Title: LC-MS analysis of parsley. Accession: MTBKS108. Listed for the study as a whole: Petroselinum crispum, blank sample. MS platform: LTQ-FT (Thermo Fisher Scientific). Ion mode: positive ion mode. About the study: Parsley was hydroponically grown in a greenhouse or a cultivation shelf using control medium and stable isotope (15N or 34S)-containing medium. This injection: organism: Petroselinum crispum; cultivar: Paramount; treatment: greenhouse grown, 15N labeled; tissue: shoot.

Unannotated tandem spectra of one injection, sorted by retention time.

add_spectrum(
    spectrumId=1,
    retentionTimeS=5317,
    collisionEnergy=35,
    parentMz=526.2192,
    peak_mz=[177.8730, 207.9224, 210.2588, 235.0685, 255.9666, 281.9105, 283.2235, 284.2803, 295.3444, 322.2963, 335.3889, 337.9233, 339.9230, 347.1850, 395.7444, 404.7142, 411.2868, 438.4615, 452.4477, 463.0469, 464.1697, 464.9857, 466.5721, 467.4491, 468.4161, 479.5609, 480.5792, 489.5440, 491.4330, 493.9741, 495.0593, 496.3336, 503.8431, 508.6005, 509.4001, 512.1542],
    relInt=[213, 316, 594, 259, 504, 599, 215, 184, 288, 184, 185, 184, 390, 785, 243, 608, 242, 990, 300, 642, 272, 197, 214, 734, 555, 839, 258, 271, 419, 454, 448, 304, 184, 999, 864, 216]
)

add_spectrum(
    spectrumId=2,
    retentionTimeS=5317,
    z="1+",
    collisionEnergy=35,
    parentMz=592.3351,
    peak_mz=[189.1398, 191.0048, 233.2053, 235.1497, 277.0868, 279.0209, 297.1685, 322.8618, 365.1577, 468.7922, 485.0331, 504.3672, 548.4073, 556.6536, 557.3157, 574.5958, 575.2138],
    relInt=[34, 63, 31, 27, 28, 37, 22, 31, 42, 35, 999, 24, 25, 56, 28, 52, 27]
)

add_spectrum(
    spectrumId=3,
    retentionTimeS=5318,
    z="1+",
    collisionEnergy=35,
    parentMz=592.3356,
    peak_mz=[207.0621, 234.9372, 277.1424, 297.1719, 322.7593, 442.8132, 485.0667, 532.9193, 556.6929, 573.4514, 574.4873],
    relInt=[24, 23, 20, 41, 21, 21, 999, 34, 30, 22, 57]
)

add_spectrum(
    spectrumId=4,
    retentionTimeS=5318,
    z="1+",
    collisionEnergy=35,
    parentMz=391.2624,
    peak_mz=[144.9308, 148.9337, 159.0983, 166.9557, 169.0274, 182.9531, 195.1516, 197.0469, 213.1861, 219.1517, 221.1398, 227.1853, 235.0701, 237.2219, 249.2477, 251.0587, 253.1813, 263.2924, 265.0796, 273.3178, 279.0150, 291.3221, 293.1687, 299.1707, 305.2512, 308.1387, 327.3882, 330.9189, 333.2021, 335.3450, 345.2948, 347.2093, 349.2718, 355.2733, 372.4015, 373.3358],
    relInt=[61, 999, 105, 260, 59, 79, 48, 53, 79, 55, 53, 86, 104, 47, 66, 114, 66, 104, 108, 52, 439, 78, 67, 77, 71, 58, 54, 50, 73, 246, 68, 51, 55, 105, 53, 689]
)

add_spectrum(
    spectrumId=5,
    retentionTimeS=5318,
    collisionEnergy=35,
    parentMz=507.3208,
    peak_mz=[193.0500, 194.9827, 217.0059, 223.0750, 252.9972, 291.2261, 325.3824, 335.3528, 364.8299, 365.4398, 406.9507, 419.1750, 433.2640, 445.1576, 449.3658, 450.2433, 489.2033, 490.0154],
    relInt=[23, 22, 27, 26, 23, 63, 21, 30, 39, 593, 25, 26, 31, 109, 43, 25, 999, 27]
)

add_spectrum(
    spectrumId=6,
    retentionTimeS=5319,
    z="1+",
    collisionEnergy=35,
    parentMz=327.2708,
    peak_mz=[122.8895, 136.9781, 145.1891, 148.9958, 161.0365, 166.8677, 175.1300, 181.0372, 183.1295, 186.9825, 197.0631, 203.0948, 213.1742, 215.1641, 225.2232, 249.1337, 250.9633, 252.9355, 255.0222, 269.1662, 270.1597, 273.0567, 281.0345, 283.1885, 287.0954, 293.2777, 297.2654, 299.2338, 301.1755, 311.0750, 312.0538],
    relInt=[46, 30, 38, 25, 35, 22, 42, 55, 47, 36, 27, 36, 25, 36, 25, 24, 131, 235, 139, 28, 27, 29, 23, 126, 63, 74, 80, 23, 27, 999, 63]
)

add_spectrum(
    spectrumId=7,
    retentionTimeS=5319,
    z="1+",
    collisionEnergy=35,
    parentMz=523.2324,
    peak_mz=[177.1328, 177.9210, 185.1473, 250.1371, 254.7614, 281.2518, 308.3284, 330.1880, 331.3381, 337.1756, 338.3658, 344.1677, 350.8877, 354.2396, 361.3201, 382.4240, 393.4829, 395.9850, 398.0989, 399.1586, 408.8856, 436.1649, 450.4553, 460.4741, 463.0880, 464.3454, 470.0508, 478.4189, 479.5136, 487.5051, 488.4936, 493.3658, 495.3298, 505.4409, 506.4391, 514.9662],
    relInt=[393, 160, 799, 171, 137, 106, 72, 128, 79, 116, 627, 64, 140, 87, 147, 76, 217, 79, 71, 99, 102, 157, 159, 141, 147, 72, 87, 139, 105, 97, 107, 63, 195, 366, 999, 92]
)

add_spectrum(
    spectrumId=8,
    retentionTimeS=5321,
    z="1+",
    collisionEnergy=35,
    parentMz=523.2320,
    peak_mz=[176.9838, 185.1338, 186.1601, 203.9655, 213.2310, 229.1930, 242.2897, 284.0232, 298.3201, 309.2770, 312.2731, 319.3450, 330.2418, 337.2993, 338.3406, 347.0472, 362.1754, 363.2745, 375.2920, 381.9035, 403.2038, 413.1487, 420.1926, 433.3287, 434.4246, 436.3613, 463.3976, 464.3589, 466.8616, 478.3147, 492.4062, 493.2151, 496.3740, 505.3010, 506.2589, 507.1105],
    relInt=[42, 126, 107, 96, 39, 39, 48, 65, 72, 45, 61, 37, 121, 81, 173, 51, 44, 39, 81, 92, 114, 38, 51, 58, 90, 94, 71, 85, 51, 85, 56, 63, 52, 97, 999, 183]
)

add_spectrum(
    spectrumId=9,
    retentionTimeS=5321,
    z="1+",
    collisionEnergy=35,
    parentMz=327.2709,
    peak_mz=[137.0984, 153.0450, 157.1430, 171.0947, 174.8582, 183.1766, 187.1704, 197.0099, 209.1115, 215.0957, 220.7694, 231.1366, 233.2000, 249.1965, 250.9539, 252.9749, 255.0103, 265.1635, 269.1729, 270.2015, 271.0350, 273.1930, 283.1167, 285.0832, 293.1533, 297.2134, 298.2941, 301.2537, 311.2816, 312.2641],
    relInt=[77, 28, 21, 49, 55, 22, 24, 20, 22, 61, 21, 40, 27, 51, 171, 334, 226, 25, 40, 32, 21, 36, 60, 51, 37, 76, 28, 60, 999, 77]
)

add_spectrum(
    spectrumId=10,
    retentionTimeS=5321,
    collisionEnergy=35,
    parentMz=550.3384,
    peak_mz=[180.8820, 184.1537, 209.1649, 246.1730, 263.1761, 293.1625, 297.2515, 298.2617, 316.1356, 337.1627, 346.1669, 351.3246, 361.3155, 378.2062, 381.3694, 398.1908, 404.2143, 405.4324, 420.2878, 450.3175, 461.1521, 463.1550, 476.4213, 477.3158, 488.1421, 490.3972, 492.1641, 505.1629, 506.7557, 515.1375, 516.0497, 519.1539, 531.4250, 532.4902, 533.1673, 534.2824],
    relInt=[73, 96, 80, 107, 80, 88, 115, 240, 88, 126, 133, 76, 107, 178, 82, 70, 79, 73, 106, 191, 203, 71, 159, 99, 197, 87, 228, 133, 152, 190, 115, 78, 726, 999, 72, 72]
)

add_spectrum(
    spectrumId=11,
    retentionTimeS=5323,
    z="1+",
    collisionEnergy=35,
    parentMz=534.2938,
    peak_mz=[164.9784, 176.9513, 207.1335, 208.8533, 220.9675, 223.0822, 234.9902, 237.0958, 249.2643, 251.1860, 252.7447, 265.0552, 281.0460, 294.7921, 296.8187, 308.8879, 324.8705, 325.7411, 336.7974, 352.7073, 368.7980, 380.7686, 384.7333, 408.9611, 424.8038, 426.0981, 426.9575, 445.2980, 469.1512, 473.2128, 515.3607, 516.5075, 517.3099],
    relInt=[237, 98, 86, 340, 145, 24, 38, 580, 52, 31, 47, 174, 289, 74, 148, 252, 117, 23, 33, 30, 102, 26, 78, 75, 253, 84, 999, 24, 25, 24, 77, 199, 83]
)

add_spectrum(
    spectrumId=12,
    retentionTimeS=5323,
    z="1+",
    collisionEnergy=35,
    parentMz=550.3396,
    peak_mz=[161.0373, 165.0463, 172.9892, 199.1120, 264.9947, 265.9886, 267.1062, 269.1981, 300.9655, 301.9739, 303.3663, 318.3163, 322.1851, 337.2675, 343.2339, 360.0522, 370.2955, 402.0163, 404.1949, 420.4754, 445.2694, 451.0928, 462.1783, 463.9364, 490.7762, 491.4328, 504.1643, 506.0163, 508.6126, 514.4886, 515.2449, 530.0213, 531.5067, 532.5397, 533.2613, 534.3347],
    relInt=[190, 394, 103, 78, 74, 136, 82, 174, 74, 117, 107, 78, 194, 139, 71, 173, 77, 115, 77, 170, 135, 100, 117, 143, 163, 81, 80, 193, 70, 149, 189, 114, 410, 999, 253, 125]
)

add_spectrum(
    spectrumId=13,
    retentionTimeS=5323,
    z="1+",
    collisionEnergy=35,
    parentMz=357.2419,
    peak_mz=[114.9140, 149.0728, 151.0120, 176.9814, 185.1547, 189.0884, 191.1109, 193.2316, 201.0599, 202.8775, 205.1555, 208.9962, 219.0262, 225.0152, 229.1224, 237.2671, 241.2460, 257.1581, 259.1812, 273.0489, 275.2508, 283.1148, 287.0530, 295.0851, 297.1230, 301.2537, 311.3081, 313.2187, 316.2101, 325.1194, 329.3618, 333.1210, 338.3878, 339.2659, 340.3344, 342.4117],
    relInt=[33, 54, 38, 75, 50, 41, 259, 35, 36, 38, 183, 71, 53, 58, 37, 33, 71, 148, 304, 148, 77, 38, 42, 41, 41, 205, 43, 80, 46, 70, 85, 32, 294, 999, 43, 49]
)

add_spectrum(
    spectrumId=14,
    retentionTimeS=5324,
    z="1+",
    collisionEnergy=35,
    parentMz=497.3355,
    peak_mz=[185.0469, 367.2967, 409.1585, 423.0777, 437.3395, 460.9436, 479.3945],
    relInt=[333, 23, 23, 38, 38, 25, 999]
)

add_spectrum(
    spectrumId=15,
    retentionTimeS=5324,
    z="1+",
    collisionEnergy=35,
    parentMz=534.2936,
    peak_mz=[164.9644, 177.1275, 182.9850, 207.0438, 208.9296, 220.8668, 227.0003, 237.0589, 249.2072, 253.0501, 265.1123, 280.9669, 294.8642, 297.1236, 309.0389, 324.3029, 324.9376, 352.8446, 368.6791, 382.8758, 384.1126, 405.3345, 408.8456, 415.1383, 420.4695, 424.7838, 426.8456, 427.6619, 456.2450, 456.9871, 474.2142, 488.5023, 498.8967, 515.5452, 516.3615, 517.0046],
    relInt=[227, 104, 38, 113, 264, 53, 38, 581, 39, 67, 51, 227, 36, 63, 134, 29, 61, 42, 100, 55, 26, 29, 139, 50, 24, 201, 999, 39, 68, 43, 32, 31, 177, 70, 111, 39]
)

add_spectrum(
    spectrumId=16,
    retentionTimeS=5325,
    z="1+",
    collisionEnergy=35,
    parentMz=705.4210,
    peak_mz=[255.2281, 271.1150, 326.8328, 329.2772, 337.3101, 357.3599, 367.2266, 373.2875, 375.3334, 377.2103, 397.3061, 421.2421, 445.2656, 455.4828, 471.3135, 491.3087, 517.0428, 519.4521, 535.5330, 543.3069, 555.3307, 576.3135, 597.5756, 601.3162, 609.3124, 615.5499, 629.2117, 642.3983, 645.2068, 647.4345, 656.7609, 669.2294, 671.3559, 673.1102, 687.3351, 688.6221],
    relInt=[187, 146, 122, 128, 242, 123, 145, 183, 142, 131, 150, 206, 198, 115, 173, 873, 146, 106, 113, 219, 114, 107, 152, 188, 145, 146, 169, 139, 202, 138, 132, 105, 239, 118, 999, 211]
)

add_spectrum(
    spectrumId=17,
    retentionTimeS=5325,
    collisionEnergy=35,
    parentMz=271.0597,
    peak_mz=[202.9907, 253.0914],
    relInt=[999, 37]
)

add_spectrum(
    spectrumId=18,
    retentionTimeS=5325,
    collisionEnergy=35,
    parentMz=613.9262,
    peak_mz=[243.2920, 254.0628, 277.0678, 279.1996, 307.2237, 339.2278, 361.1831, 365.4263, 367.0721, 379.2162, 411.0677, 415.3083, 425.3640, 429.3050, 432.1296, 439.1886, 441.2768, 478.5441, 483.2390, 495.3599, 504.5463, 507.4088, 525.5551, 537.5884, 539.0956, 545.4329, 553.4235, 555.3521, 566.0839, 568.5881, 569.4869, 577.0323, 578.2068, 583.5716, 595.5357, 596.2581],
    relInt=[117, 137, 216, 105, 147, 99, 198, 421, 351, 101, 231, 129, 97, 107, 94, 118, 168, 203, 95, 245, 97, 118, 107, 99, 98, 125, 180, 238, 125, 114, 103, 95, 112, 129, 999, 216]
)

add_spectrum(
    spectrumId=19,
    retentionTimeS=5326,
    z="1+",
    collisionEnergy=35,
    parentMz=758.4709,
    peak_mz=[281.1342, 315.1653, 355.2311, 378.4059, 396.0085, 400.2042, 407.2264, 412.3549, 431.9786, 443.3447, 461.3849, 463.1860, 467.4609, 469.1562, 478.3760, 501.5267, 503.5439, 511.2829, 512.4427, 519.3124, 529.5209, 543.3849, 547.5453, 557.0467, 587.3845, 592.1194, 605.3438, 607.0143, 623.5164, 627.2696, 647.2639, 669.6555, 691.2891, 723.4052, 740.0037, 740.7437],
    relInt=[62, 51, 47, 103, 51, 56, 59, 49, 54, 163, 999, 51, 56, 65, 53, 103, 48, 129, 67, 61, 214, 83, 87, 53, 78, 67, 323, 47, 76, 58, 52, 63, 51, 110, 164, 46]
)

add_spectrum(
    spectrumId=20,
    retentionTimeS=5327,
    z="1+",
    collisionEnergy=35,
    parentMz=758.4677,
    peak_mz=[253.1591, 267.9471, 278.8054, 304.7239, 339.7413, 367.7975, 374.1829, 409.1844, 415.2471, 423.1955, 443.4692, 461.4343, 464.2936, 465.4587, 479.2787, 496.0294, 513.9581, 521.3971, 529.3408, 531.2943, 547.5657, 553.3944, 555.6541, 559.3224, 564.9371, 567.3172, 577.3228, 605.6227, 628.0851, 691.0558, 691.6935, 699.5795, 714.4965, 722.1996, 727.1803, 740.2283],
    relInt=[81, 54, 49, 101, 74, 51, 57, 135, 96, 66, 226, 999, 124, 86, 205, 92, 57, 66, 529, 66, 219, 63, 55, 90, 63, 57, 95, 51, 105, 52, 66, 212, 63, 92, 84, 182]
)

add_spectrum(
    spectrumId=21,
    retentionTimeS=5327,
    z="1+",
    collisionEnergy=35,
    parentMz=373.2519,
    peak_mz=[121.1026, 157.1938, 163.1952, 168.9013, 189.1372, 195.1230, 199.1563, 203.1776, 207.1835, 209.1544, 213.1290, 215.1023, 225.0866, 237.2890, 241.1658, 251.1981, 253.2242, 258.2514, 263.3041, 275.2690, 277.1995, 281.1858, 283.1014, 284.2219, 291.2540, 295.2487, 299.1345, 313.1434, 315.2028, 317.3267, 331.0207, 338.2965, 354.2181, 355.2337, 355.9003, 364.0005],
    relInt=[107, 129, 158, 87, 150, 115, 109, 78, 157, 141, 103, 117, 91, 110, 83, 170, 140, 75, 87, 94, 246, 120, 134, 142, 103, 107, 234, 107, 128, 189, 178, 237, 280, 999, 75, 99]
)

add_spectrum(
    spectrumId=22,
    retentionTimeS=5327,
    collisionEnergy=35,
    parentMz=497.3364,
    peak_mz=[185.0736, 265.2253, 291.2998, 325.2808, 395.3787, 409.4153, 413.4290, 422.9955, 436.9120, 439.4960, 479.4449],
    relInt=[275, 25, 26, 27, 21, 24, 30, 30, 84, 26, 999]
)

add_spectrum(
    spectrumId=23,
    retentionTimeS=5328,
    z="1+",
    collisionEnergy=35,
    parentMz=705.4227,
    peak_mz=[255.2596, 259.2415, 265.3242, 303.0909, 322.9348, 325.1672, 341.2617, 351.1683, 413.1297, 427.3057, 439.3203, 455.4825, 491.3108, 523.5403, 525.4033, 532.1546, 543.4625, 566.3364, 575.3989, 577.0779, 606.8674, 617.2719, 619.1860, 645.2701, 646.7004, 647.5751, 649.0323, 653.3336, 658.4163, 659.4567, 661.1285, 673.3339, 687.4319, 688.5035, 689.2989, 702.1671],
    relInt=[92, 110, 92, 91, 105, 129, 100, 96, 100, 256, 87, 375, 881, 73, 74, 78, 189, 266, 123, 196, 189, 74, 113, 171, 116, 118, 280, 83, 150, 208, 95, 96, 999, 115, 96, 133]
)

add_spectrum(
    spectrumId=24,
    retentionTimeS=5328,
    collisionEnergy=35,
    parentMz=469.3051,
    peak_mz=[175.1296, 185.1136, 221.1280, 231.9540, 233.2179, 235.0214, 253.2917, 265.0162, 267.1747, 268.8998, 276.8561, 279.2361, 293.0441, 306.9587, 309.2529, 311.1256, 325.2980, 327.3820, 328.7698, 335.4074, 337.1835, 338.9543, 353.1854, 365.2465, 367.4530, 381.2447, 395.3107, 410.9645, 423.3294, 428.0177, 432.1176, 433.1417, 437.0678, 439.3155, 451.1197, 452.2175],
    relInt=[45, 60, 72, 39, 29, 34, 31, 62, 81, 27, 128, 81, 38, 86, 153, 119, 58, 999, 81, 59, 129, 61, 28, 43, 126, 126, 123, 83, 127, 146, 65, 37, 33, 27, 877, 95]
)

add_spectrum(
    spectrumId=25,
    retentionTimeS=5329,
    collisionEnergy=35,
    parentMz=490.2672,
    peak_mz=[146.8973, 164.9141, 190.7807, 206.8813, 208.8957, 237.0934, 245.2038, 249.2368, 252.7242, 265.0593, 297.1357, 318.1154, 324.9744, 339.1518, 341.0915, 354.2918, 360.1304, 369.0938, 380.4250, 381.1194, 382.9493, 399.3927, 402.8826, 409.2959, 419.2952, 430.9524, 441.1737, 444.8884, 446.3563, 454.8533, 467.9951, 471.9156, 472.7730, 473.4137],
    relInt=[20, 58, 28, 21, 87, 121, 31, 24, 29, 52, 74, 35, 25, 25, 23, 32, 23, 56, 36, 78, 999, 21, 25, 96, 23, 30, 20, 63, 52, 131, 34, 212, 222, 43]
)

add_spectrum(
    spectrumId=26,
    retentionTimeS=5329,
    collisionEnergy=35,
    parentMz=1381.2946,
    peak_mz=[787.5278, 1362.8386],
    relInt=[475, 999]
)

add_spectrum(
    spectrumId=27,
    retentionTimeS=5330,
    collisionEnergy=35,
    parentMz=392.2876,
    peak_mz=[148.9524, 149.9872, 165.0552, 167.0507, 172.1626, 188.9950, 198.1909, 211.2427, 214.2600, 215.1822, 219.0946, 222.2208, 242.1817, 249.2229, 253.0942, 260.8068, 278.9334, 280.1003, 283.3563, 286.1895, 290.2154, 291.7327, 298.1362, 304.2891, 315.1823, 318.2280, 325.1848, 334.1985, 336.1674, 346.2831, 349.1016, 356.2268, 357.3534, 361.2942, 374.3419, 375.4567],
    relInt=[999, 370, 169, 131, 60, 171, 74, 83, 88, 168, 67, 59, 121, 99, 86, 120, 127, 280, 64, 111, 112, 102, 64, 198, 70, 168, 130, 95, 188, 98, 142, 163, 110, 69, 773, 81]
)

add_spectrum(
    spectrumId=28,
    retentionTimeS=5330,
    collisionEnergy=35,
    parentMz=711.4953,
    peak_mz=[323.2491, 569.4638, 581.6754, 599.4908, 636.2973, 651.0983, 651.9840, 665.1548, 693.2880],
    relInt=[22, 153, 21, 999, 30, 34, 26, 39, 83]
)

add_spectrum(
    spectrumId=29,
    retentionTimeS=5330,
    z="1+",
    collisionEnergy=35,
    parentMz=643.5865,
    peak_mz=[211.1809, 222.0056, 267.1988, 277.1986, 330.7279, 351.3577, 367.2120, 369.1693, 372.3453, 374.0090, 383.3532, 385.2691, 387.2742, 434.1559, 441.2695, 455.3901, 481.2675, 483.2203, 490.4127, 495.3564, 497.4274, 517.0434, 531.4163, 539.1822, 555.5026, 568.4377, 580.2293, 583.2599, 597.4053, 598.2372, 599.6769, 606.7144, 607.4138, 621.3493, 625.2245, 628.9714],
    relInt=[79, 131, 90, 79, 126, 97, 115, 177, 180, 98, 221, 102, 93, 107, 211, 152, 107, 129, 112, 239, 138, 79, 250, 161, 172, 169, 110, 320, 132, 116, 74, 163, 184, 185, 999, 88]
)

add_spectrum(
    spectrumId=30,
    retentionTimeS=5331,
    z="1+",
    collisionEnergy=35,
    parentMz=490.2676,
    peak_mz=[147.1337, 165.0368, 192.0394, 209.0443, 237.0315, 251.1922, 252.9183, 255.0757, 271.0312, 280.9419, 295.8777, 296.7721, 302.1874, 309.3456, 324.8267, 340.3858, 341.0291, 368.8661, 380.8970, 382.2051, 382.8492, 390.3551, 398.1953, 416.3889, 432.2881, 454.1883, 454.8831, 462.4348, 472.5389, 473.3061],
    relInt=[39, 133, 39, 80, 89, 96, 148, 29, 20, 79, 20, 26, 25, 52, 117, 84, 71, 25, 92, 88, 999, 23, 43, 48, 21, 157, 171, 37, 298, 105]
)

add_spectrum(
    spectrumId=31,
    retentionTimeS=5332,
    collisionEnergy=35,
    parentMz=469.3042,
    peak_mz=[251.0855, 265.2857, 279.1724, 280.8425, 284.1235, 287.2021, 291.3361, 310.3175, 311.3442, 327.2990, 335.6860, 337.2274, 339.2873, 340.8459, 349.6683, 353.4313, 367.0920, 381.1835, 385.2762, 407.2404, 408.9823, 411.2645, 428.2192, 441.3611, 451.1345, 451.7600],
    relInt=[20, 23, 22, 28, 29, 21, 36, 22, 33, 830, 24, 44, 41, 34, 21, 37, 48, 89, 43, 75, 26, 55, 21, 24, 999, 21]
)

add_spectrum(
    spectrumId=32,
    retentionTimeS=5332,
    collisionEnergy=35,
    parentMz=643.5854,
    peak_mz=[248.9868, 269.3033, 282.9916, 309.2197, 332.3540, 346.2307, 351.1594, 361.0168, 397.1488, 401.3002, 411.0261, 413.2963, 442.9936, 447.4467, 452.4346, 457.4846, 459.3591, 461.4426, 465.2269, 485.2775, 501.5206, 511.3530, 513.4616, 521.4283, 526.5812, 559.2224, 561.5704, 567.4938, 569.3859, 583.3503, 585.4193, 599.1135, 608.0794, 611.3831, 625.2056, 626.1021],
    relInt=[248, 495, 416, 189, 188, 200, 365, 261, 445, 246, 436, 481, 331, 188, 189, 545, 260, 260, 307, 247, 494, 339, 223, 224, 200, 271, 558, 304, 861, 730, 990, 782, 446, 320, 999, 729]
)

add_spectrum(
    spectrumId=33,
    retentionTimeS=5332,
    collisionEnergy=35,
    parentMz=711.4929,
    peak_mz=[250.2346, 467.2489, 492.5848, 495.2349, 525.4125, 563.4422, 569.5283, 581.5432, 595.3483, 599.6496, 637.5433, 660.2097, 693.3529, 695.3871],
    relInt=[22, 34, 27, 25, 24, 32, 143, 30, 23, 999, 44, 36, 77, 31]
)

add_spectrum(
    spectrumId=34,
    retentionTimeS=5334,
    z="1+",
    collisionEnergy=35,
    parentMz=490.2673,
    peak_mz=[164.8905, 166.0037, 237.9975, 252.9979, 253.8856, 266.2994, 271.0631, 280.9485, 285.0642, 295.3166, 296.6940, 297.3054, 319.2238, 327.3561, 333.0506, 363.2599, 369.9177, 373.0807, 375.0728, 377.2760, 380.8928, 382.1045, 383.2053, 384.0697, 403.0623, 415.4457, 417.1661, 419.3771, 429.3230, 433.3071, 445.0398, 447.4364, 455.0495, 455.9724, 473.2627, 474.1308],
    relInt=[171, 96, 51, 64, 87, 78, 50, 161, 54, 50, 80, 244, 47, 46, 50, 55, 102, 84, 53, 76, 89, 287, 299, 999, 175, 66, 52, 62, 202, 232, 55, 158, 293, 308, 887, 300]
)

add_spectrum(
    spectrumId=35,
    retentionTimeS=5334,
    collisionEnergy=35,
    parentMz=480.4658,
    peak_mz=[141.0178, 179.1799, 182.9640, 227.8562, 272.0607, 273.2881, 319.3122, 329.1905, 363.1927, 364.3110, 366.2820, 368.9491, 377.3340, 378.3040, 379.4528, 382.1268, 387.3570, 388.4213, 392.4225, 393.2621, 398.1994, 405.2420, 408.8077, 418.3043, 420.4506, 423.2188, 429.1852, 431.2375, 433.6970, 434.4182, 441.9826, 452.0753, 462.2409, 463.5143],
    relInt=[27, 30, 122, 88, 48, 39, 39, 27, 105, 131, 44, 28, 139, 58, 99, 45, 100, 76, 83, 62, 73, 63, 100, 56, 82, 42, 47, 63, 36, 53, 33, 27, 999, 246]
)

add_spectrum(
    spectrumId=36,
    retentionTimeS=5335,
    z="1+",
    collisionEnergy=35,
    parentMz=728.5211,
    peak_mz=[261.0635, 271.2359, 307.1694, 313.1640, 318.0614, 322.1663, 333.2067, 349.2336, 363.0050, 379.2529, 401.4391, 438.1079, 469.3137, 479.1553, 513.5854, 521.4487, 527.1221, 539.3569, 548.2563, 549.6697, 565.1851, 579.4965, 588.6439, 596.3130, 599.4043, 600.0322, 626.9683, 643.3031, 657.3647, 669.5151, 675.2358, 685.1425, 693.5057, 698.5996, 710.1967, 711.1945],
    relInt=[56, 111, 87, 171, 114, 114, 176, 179, 60, 72, 56, 125, 73, 57, 146, 250, 76, 98, 124, 85, 60, 77, 241, 56, 999, 69, 114, 114, 164, 72, 95, 87, 52, 60, 506, 779]
)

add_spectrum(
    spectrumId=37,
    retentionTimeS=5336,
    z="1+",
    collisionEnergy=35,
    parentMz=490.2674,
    peak_mz=[147.0662, 149.0632, 165.0732, 195.0511, 199.1183, 213.2356, 229.1113, 237.1441, 238.0168, 252.7398, 253.8575, 283.1656, 297.1544, 308.9998, 342.1089, 357.1337, 359.1479, 361.2513, 369.0133, 372.9317, 381.3535, 382.1324, 383.0779, 383.9330, 390.4209, 399.7145, 403.3348, 417.1941, 429.1332, 431.2633, 433.3070, 445.7399, 447.2377, 455.3634, 456.0475, 473.4620],
    relInt=[84, 33, 63, 48, 30, 32, 41, 76, 85, 172, 69, 38, 123, 35, 88, 30, 43, 41, 40, 42, 148, 219, 525, 999, 30, 35, 156, 84, 87, 82, 117, 39, 95, 189, 81, 697]
)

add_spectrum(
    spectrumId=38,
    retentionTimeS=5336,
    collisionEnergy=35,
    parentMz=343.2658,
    peak_mz=[109.0669, 249.2407, 297.2382, 301.1615, 307.1523, 325.1461],
    relInt=[24, 21, 52, 28, 34, 999]
)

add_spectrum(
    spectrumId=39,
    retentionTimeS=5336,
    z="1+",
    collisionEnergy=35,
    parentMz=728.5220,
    peak_mz=[309.1721, 330.3340, 384.0519, 413.0364, 419.9698, 421.1412, 475.7630, 506.0291, 506.8452, 511.7689, 513.4233, 517.3353, 520.4208, 530.5673, 531.4355, 546.2036, 549.4691, 553.7521, 563.5311, 569.6685, 593.5893, 596.4427, 599.4134, 612.4177, 614.6945, 635.4176, 646.9786, 651.1983, 664.9947, 668.7156, 682.6458, 683.7337, 705.3406, 709.1422, 710.6893, 712.4938],
    relInt=[42, 50, 45, 66, 138, 41, 278, 75, 79, 79, 168, 172, 45, 151, 362, 160, 83, 54, 87, 158, 45, 49, 838, 71, 71, 214, 102, 206, 97, 70, 45, 123, 135, 62, 999, 54]
)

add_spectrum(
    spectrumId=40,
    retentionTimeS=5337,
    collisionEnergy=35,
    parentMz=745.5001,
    peak_mz=[283.1334, 311.1042, 451.2123, 453.2645, 454.4058, 475.5060, 497.4876, 508.9446, 533.2733, 534.3400, 539.6796, 567.3983, 587.4001, 601.7330, 610.9794, 615.6153, 627.5701, 630.9479, 660.1805, 661.3643, 682.8904, 685.4355, 697.7939, 699.5878, 700.8885, 727.5513, 736.3309],
    relInt=[53, 39, 26, 999, 170, 43, 26, 31, 692, 78, 73, 29, 35, 38, 35, 23, 65, 31, 51, 61, 30, 37, 27, 21, 23, 58, 58]
)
